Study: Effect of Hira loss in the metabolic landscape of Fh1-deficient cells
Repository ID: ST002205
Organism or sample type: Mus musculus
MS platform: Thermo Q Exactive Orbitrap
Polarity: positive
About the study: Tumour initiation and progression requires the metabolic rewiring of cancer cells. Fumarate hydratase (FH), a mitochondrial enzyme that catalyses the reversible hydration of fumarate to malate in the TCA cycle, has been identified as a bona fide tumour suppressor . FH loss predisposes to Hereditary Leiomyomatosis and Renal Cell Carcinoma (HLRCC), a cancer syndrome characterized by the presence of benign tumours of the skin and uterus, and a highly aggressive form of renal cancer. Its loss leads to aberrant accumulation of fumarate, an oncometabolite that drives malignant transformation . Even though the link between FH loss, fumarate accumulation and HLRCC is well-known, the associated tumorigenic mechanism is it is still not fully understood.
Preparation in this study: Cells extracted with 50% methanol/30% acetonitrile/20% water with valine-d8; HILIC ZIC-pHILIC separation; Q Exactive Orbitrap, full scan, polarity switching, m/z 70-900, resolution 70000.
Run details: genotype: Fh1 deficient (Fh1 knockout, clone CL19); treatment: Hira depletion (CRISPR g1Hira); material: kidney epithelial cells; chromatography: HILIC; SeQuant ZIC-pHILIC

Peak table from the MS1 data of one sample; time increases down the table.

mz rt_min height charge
371.237 4.25 4.4e5 -
371.217 4.26 6.1e5 -
444.270 4.26 4.4e5 -
758.567 4.26 3.7e5 -
538.162 4.26 3.7e5 -
460.099 4.28 1.1e6 -
176.139 4.28 6.3e5 -
98.984 4.28 4.6e5 -
88.076 4.30 1.5e6 -
458.102 4.30 1.0e6 -
280.121 4.30 6.5e5 -
438.178 4.30 5.4e5 -
359.217 4.30 3.4e5 -
132.098 4.32 1.9e6 -
132.109 4.32 9.8e5 -
506.205 4.32 6.0e5 -
132.097 4.34 1.8e6 -
118.094 4.34 1.0e6 -
422.184 4.34 6.6e5 -
119.093 4.34 5.6e5 -
336.147 4.34 5.5e5 -
80.049 4.34 3.9e5 -
118.101 4.34 3.8e5 -
174.132 4.34 3.5e5 -
786.598 4.34 2.5e5 -
152.054 4.36 1.1e6 -
505.221 4.36 6.5e5 1
320.181 4.36 6.1e5 -
211.069 4.36 5.6e5 -
193.095 4.36 3.6e5 -
249.123 4.36 2.9e5 -
421.233 4.36 2.7e5 -
519.290 4.36 2.5e5 -
82.053 4.38 8.0e5 -
118.072 4.38 2.9e5 -
191.128 4.38 2.4e5 -
396.168 4.40 7.1e5 -
421.199 4.40 2.8e5 -
238.165 4.40 2.6e5 -
237.169 4.40 2.4e5 -
117.091 4.40 2.3e5 -
104.053 4.42 1.7e6 -
172.060 4.42 5.7e5 -
137.046 4.42 4.3e5 -
212.117 4.42 2.9e5 -
410.183 4.42 2.9e5 -
224.128 4.42 2.3e5 -
257.074 4.42 2.2e5 -
248.149 4.44 1.1e6 1
148.060 4.44 3.0e5 -
185.128 4.44 2.7e5 -
200.173 4.44 2.3e5 -
174.185 4.44 2.2e5 -
81.045 4.46 8.4e5 -
190.090 4.46 3.1e5 -
758.220 4.48 2.9e5 -
164.092 4.50 5.7e5 -
137.115 4.50 2.5e5 -
150.052 4.52 1.2e6 -
538.163 4.52 2.6e5 -
134.035 4.54 1.8e6 -
150.063 4.54 1.4e6 -
344.034 4.54 4.4e5 -
166.053 4.54 2.5e5 -
175.071 4.54 2.4e5 -
88.076 4.55 1.7e6 -
191.085 4.55 6.0e5 -
168.069 4.55 3.8e5 -
280.175 4.55 2.2e5 -
249.185 4.55 2.1e5 -
102.055 4.57 1.4e6 -
212.077 4.57 3.9e5 -
339.620 4.57 3.7e5 -
388.189 4.57 2.8e5 -
244.094 4.57 2.6e5 -
420.168 4.57 2.6e5 -
320.145 4.59 6.4e5 -
87.026 4.59 4.7e5 -
270.148 4.59 4.1e5 -
194.048 4.59 3.4e5 -
225.123 4.59 2.9e5 -
205.082 4.59 2.9e5 -
224.092 4.59 2.3e5 -
299.160 4.59 2.2e5 -
212.062 4.59 2.2e5 -
85.028 4.59 2.0e5 -
532.268 4.61 1.6e6 1
478.055 4.61 5.2e5 -
476.058 4.61 4.6e5 -
236.073 4.61 3.0e5 -
461.138 4.61 2.6e5 -
142.123 4.61 2.2e5 -
213.123 4.63 9.6e5 -
106.049 4.63 4.0e5 -
170.081 4.63 2.8e5 -
148.043 4.63 2.7e5 -
389.173 4.63 2.5e5 -
480.053 4.63 2.1e5 -
134.031 4.65 3.3e5 -
392.287 4.65 2.0e5 -
